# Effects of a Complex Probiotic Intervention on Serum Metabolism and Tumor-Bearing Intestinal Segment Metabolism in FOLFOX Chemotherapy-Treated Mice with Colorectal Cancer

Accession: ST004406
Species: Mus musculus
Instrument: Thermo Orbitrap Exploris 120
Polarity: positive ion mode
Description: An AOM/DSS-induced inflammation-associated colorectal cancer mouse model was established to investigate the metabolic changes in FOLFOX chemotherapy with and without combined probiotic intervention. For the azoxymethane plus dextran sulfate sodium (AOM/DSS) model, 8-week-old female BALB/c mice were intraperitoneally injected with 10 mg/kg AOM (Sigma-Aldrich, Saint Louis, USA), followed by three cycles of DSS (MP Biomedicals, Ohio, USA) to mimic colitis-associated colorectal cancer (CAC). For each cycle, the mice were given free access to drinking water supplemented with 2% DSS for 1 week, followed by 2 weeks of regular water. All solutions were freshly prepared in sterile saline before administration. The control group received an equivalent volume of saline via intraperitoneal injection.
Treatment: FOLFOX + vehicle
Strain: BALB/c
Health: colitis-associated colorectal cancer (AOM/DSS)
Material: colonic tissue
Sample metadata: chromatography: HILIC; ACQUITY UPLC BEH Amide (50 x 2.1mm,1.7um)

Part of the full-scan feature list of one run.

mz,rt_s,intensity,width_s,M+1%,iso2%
320.163,195,2.6e5,3,-,-
360.955,195,2.2e5,5,-,-
266.055,195,2.2e5,3,-,-
74.071,195,2.0e5,8,-,-
262.977,195,1.7e5,4,-,-
88.076,195,1.6e5,8,-,-
194.138,195,9.3e5,5,-,-
181.028,195,9.2e5,14,-,-
147.076,195,8.8e5,5,-,-
144.982,195,7.3e5,7,-,-
162.899,195,5.6e5,8,-,-
282.839,195,4.0e5,5,-,-
146.980,195,3.7e5,7,-,-
215.139,195,3.7e5,8,-,-
152.070,195,3.3e5,8,-,-
106.086,195,2.7e5,7,-,-
160.108,195,2.5e5,6,-,-
140.118,195,2.4e5,8,-,-
102.128,195,2.3e5,12,-,-
198.123,195,2.3e5,8,-,-
179.907,195,1.7e5,5,-,-
129.066,195,1.7e5,6,-,-
101.071,195,1.6e5,8,-,-
182.092,196,2.0e6,3,-,-
128.070,196,1.7e6,4,-,-
114.066,196,1.5e6,9,-,-
292.175,196,1.5e6,3,14,-
103.050,196,1.2e6,3,-,-
72.081,196,1.1e6,8,-,-
89.107,196,9.7e5,8,-,-
206.102,196,9.5e5,7,-,-
213.123,196,6.2e5,5,-,-
151.625,196,5.7e5,3,17,-
84.081,196,5.0e5,8,-,-
145.108,196,4.3e5,8,-,-
123.941,196,2.7e5,3,-,-
200.894,196,2.7e5,3,-,-
114.055,196,2.3e5,6,-,-
136.062,196,2.2e5,7,-,-
98.071,196,2.2e5,8,-,-
163.050,196,2.0e5,6,-,-
117.074,196,2.0e5,8,-,-
216.134,196,1.9e5,8,-,-
145.133,196,1.8e5,7,-,-
125.107,196,1.7e5,12,-,-
144.927,197,2.2e6,3,-,-
162.112,197,1.6e6,7,-,-
78.956,197,8.7e5,5,-,-
288.203,197,5.2e5,2,-,-
157.083,197,4.7e5,3,-,-
203.150,197,4.5e5,3,-,-
156.077,197,4.3e5,4,-,-
317.193,197,3.1e5,8,-,-
86.096,197,3.0e5,10,-,-
276.166,197,2.4e5,3,-,-
229.154,197,2.4e5,8,-,-
147.113,197,2.2e5,7,-,-
86.060,197,2.0e5,6,-,-
142.134,197,2.0e5,7,-,-
197.139,197,1.8e5,7,-,-
165.065,197,1.8e5,7,-,-
298.187,197,1.7e5,3,-,-
164.082,197,1.7e5,3,-,-
116.082,198,1.4e6,4,-,-
188.128,198,6.9e5,3,-,-
203.139,198,5.5e5,2,-,-
266.923,198,3.2e5,10,-,-
345.947,198,2.5e6,3,-,-
256.014,198,2.5e6,3,-,-
361.978,198,2.4e6,3,-,-
403.988,198,2.0e6,2,-,-
380.874,198,2.0e6,2,-,-
174.011,198,9.8e5,3,-,-
242.961,198,6.1e5,7,-,-
120.966,198,3.1e5,6,-,-
106.971,198,2.9e5,8,-,-
122.071,198,2.5e5,3,-,-
462.030,199,2.2e6,2,-,-
284.972,199,2.2e6,5,-,-
504.888,199,1.8e6,8,-,-
144.985,199,1.4e6,5,-,-
460.924,199,1.2e6,5,-,-
202.969,199,1.1e6,6,-,-
591.953,199,9.4e5,3,-,-
482.906,199,9.2e5,7,-,-
366.975,199,9.0e5,4,-,-
649.999,199,8.0e5,3,-,-
448.978,199,7.0e5,3,-,-
294.938,199,6.5e5,7,-,-
308.933,199,6.1e5,5,-,-
732.873,199,6.0e5,7,-,-
615.914,199,5.3e5,3,-,-
533.910,199,5.3e5,3,-,-
610.853,199,5.0e5,6,-,-
790.916,199,4.8e5,3,-,-
710.890,199,4.3e5,8,-,-
670.873,199,4.2e5,7,-,-
128.947,199,3.8e5,5,-,-
814.876,199,3.8e5,5,-,-
390.937,199,3.7e5,5,-,-
272.956,199,3.0e5,5,-,-
816.854,199,2.8e5,7,-,-
135.003,199,2.8e5,5,-,-
754.856,199,2.6e5,5,-,-
657.910,199,2.6e5,3,-,-
299.009,199,2.5e5,3,-,-
726.936,200,2.6e6,3,-,-
458.945,200,2.4e6,4,-,-
472.997,200,2.1e6,3,-,-
376.942,200,2.1e6,5,-,-
808.939,200,2.0e6,3,-,-
520.919,200,2.0e6,5,46,26
704.952,200,2.0e6,3,22,-
287.070,200,2.0e6,3,-,-
692.020,200,1.9e6,3,-,-
518.966,200,1.8e6,4,-,-
390.994,200,1.8e6,3,-,-
646.912,200,1.7e6,3,-,-
509.948,200,1.6e6,3,-,-
586.891,200,1.5e6,5,-,-
624.930,200,1.4e6,4,-,-
728.914,200,1.3e6,3,-,-
668.894,200,1.3e6,3,-,-
254.982,200,1.3e6,3,-,-
542.927,200,1.3e6,5,-,-
146.019,200,1.3e6,5,-,-
866.980,200,1.3e6,2,-,-
786.956,200,1.2e6,3,-,-
602.922,200,1.2e6,3,-,-
706.932,200,1.2e6,3,-,-
810.917,200,1.1e6,3,-,-
192.014,200,1.0e6,3,-,-
730.893,200,9.4e5,4,-,-
626.910,200,9.4e5,5,-,-
564.909,200,9.4e5,5,-,-
750.897,200,9.3e5,3,-,-
520.945,200,9.0e5,5,-,-
648.891,200,8.9e5,7,-,-
788.935,200,8.7e5,3,-,-
660.964,200,8.5e5,3,-,-
492.908,200,7.6e5,2,-,-
270.978,200,7.5e5,5,-,-
708.914,200,6.0e5,5,-,-
228.021,200,5.7e5,3,-,-
872.918,200,5.1e5,3,-,-
812.896,200,5.0e5,3,-,-
874.895,200,4.8e5,3,-,-
90.976,200,4.6e5,5,-,-
870.939,200,4.5e5,3,-,-
684.925,200,4.4e5,5,-,-
172.979,200,4.4e5,4,-,-
418.989,200,4.2e5,3,-,-
752.875,200,4.1e5,4,-,-
271.973,200,3.7e5,4,-,-
152.022,200,3.0e5,5,-,-
278.944,200,2.2e5,4,-,-
155.056,200,2.2e6,3,-,-
551.975,200,2.1e6,3,-,-
177.037,200,1.9e6,3,-,-
633.978,200,1.4e6,3,-,-
469.972,200,1.3e6,3,-,-
529.993,200,1.3e6,3,-,-
447.990,200,1.1e6,3,-,-
611.995,200,9.2e5,3,-,-
486.004,200,8.4e5,2,-,-
531.972,200,5.8e5,3,-,-
613.976,200,5.0e5,3,-,-
575.936,200,4.9e5,3,-,-
137.045,200,4.6e5,4,-,-
172.030,200,3.6e5,3,-,-
410.038,200,3.5e5,3,-,-
590.014,200,3.5e5,3,-,-
697.958,200,3.3e5,3,-,-
336.986,200,3.0e5,3,-,-
615.955,200,2.9e5,5,-,-
604.926,200,2.4e5,4,-,-
133.074,201,2.4e6,4,-,-
164.029,201,2.3e6,3,-,-
387.969,201,2.3e6,4,-,-
328.035,201,9.7e5,3,-,-
449.969,201,8.0e5,4,-,-
365.987,201,6.6e5,3,-,-
427.962,201,5.6e5,3,-,-
553.954,201,5.0e5,3,-,-
471.951,201,4.5e5,5,-,-
595.952,201,3.7e5,5,-,-
555.934,201,3.7e5,3,-,-
252.953,201,2.0e5,5,-,-
175.119,202,2.3e6,2,-,-
296.918,202,7.1e5,10,-,-
246.032,202,6.7e5,3,-,-
493.933,202,5.7e5,5,-,-
251.952,202,4.8e5,7,-,-
511.970,202,4.1e5,6,-,-
378.921,202,3.8e5,7,-,-
309.986,202,3.5e5,5,-,-
400.903,202,2.2e6,6,-,-
528.849,202,9.1e5,6,-,-
566.888,202,6.6e5,7,-,-
650.871,202,5.8e5,7,-,-
